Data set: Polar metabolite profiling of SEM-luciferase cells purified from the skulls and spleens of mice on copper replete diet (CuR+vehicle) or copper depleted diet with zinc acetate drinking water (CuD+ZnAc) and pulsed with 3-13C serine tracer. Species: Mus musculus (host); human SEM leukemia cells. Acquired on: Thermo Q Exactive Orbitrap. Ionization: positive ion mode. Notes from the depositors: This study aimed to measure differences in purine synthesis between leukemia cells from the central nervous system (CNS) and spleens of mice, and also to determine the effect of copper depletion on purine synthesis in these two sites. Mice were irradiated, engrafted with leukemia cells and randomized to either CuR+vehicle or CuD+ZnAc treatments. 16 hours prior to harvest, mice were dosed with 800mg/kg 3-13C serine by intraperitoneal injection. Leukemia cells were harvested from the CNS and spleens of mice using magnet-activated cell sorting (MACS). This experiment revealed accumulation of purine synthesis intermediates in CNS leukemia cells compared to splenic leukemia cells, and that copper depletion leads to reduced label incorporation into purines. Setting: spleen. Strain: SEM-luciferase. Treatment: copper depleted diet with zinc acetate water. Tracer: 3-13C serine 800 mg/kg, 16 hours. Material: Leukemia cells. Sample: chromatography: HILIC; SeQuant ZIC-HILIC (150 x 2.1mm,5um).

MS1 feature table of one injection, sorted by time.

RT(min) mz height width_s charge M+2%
1.13 476.277 9.7e4 19 - -
1.13 220.130 8.7e4 14 - -
1.15 87.091 5.7e5 5 - -
1.15 99.091 1.7e5 14 - -
1.15 290.874 1.2e5 11 - -
1.15 86.060 1.1e5 34 - -
1.15 115.050 8.8e4 13 - -
1.15 272.178 8.2e4 7 - -
1.17 437.320 9.3e4 13 - -
1.17 648.371 9.2e4 11 - -
1.18 250.886 1.6e5 89 - -
1.18 411.355 1.5e5 75 - -
1.18 445.309 1.3e5 47 - -
1.18 522.218 1.2e5 34 - -
1.18 812.582 1.0e5 12 - -
1.18 328.991 9.2e4 28 - -
1.18 374.344 8.7e4 14 - -
1.18 813.653 8.7e4 8 - -
1.18 284.285 8.5e4 14 - -
1.20 210.111 9.5e4 11 - -
1.20 116.126 8.6e4 7 - -
1.22 170.153 1.1e5 19 - -
1.22 259.081 9.3e4 14 - -
1.22 309.215 8.2e4 15 - -
1.24 85.076 1.1e6 5 - -
1.24 98.071 8.3e5 5 - -
1.24 357.130 2.7e5 58 - -
1.24 287.243 1.1e5 33 - -
1.24 196.096 1.0e5 33 - -
1.24 328.161 8.9e4 9 - -
1.26 442.338 1.5e5 84 - -
1.26 275.223 1.1e5 14 - -
1.26 183.137 8.9e4 25 - -
1.26 128.106 8.8e4 9 - -
1.26 132.101 8.3e4 41 - -
1.28 796.510 1.4e5 35 - -
1.28 295.142 1.2e5 54 - -
1.28 152.106 1.1e5 14 - -
1.28 369.329 1.0e5 33 - -
1.28 388.250 8.9e4 21 - -
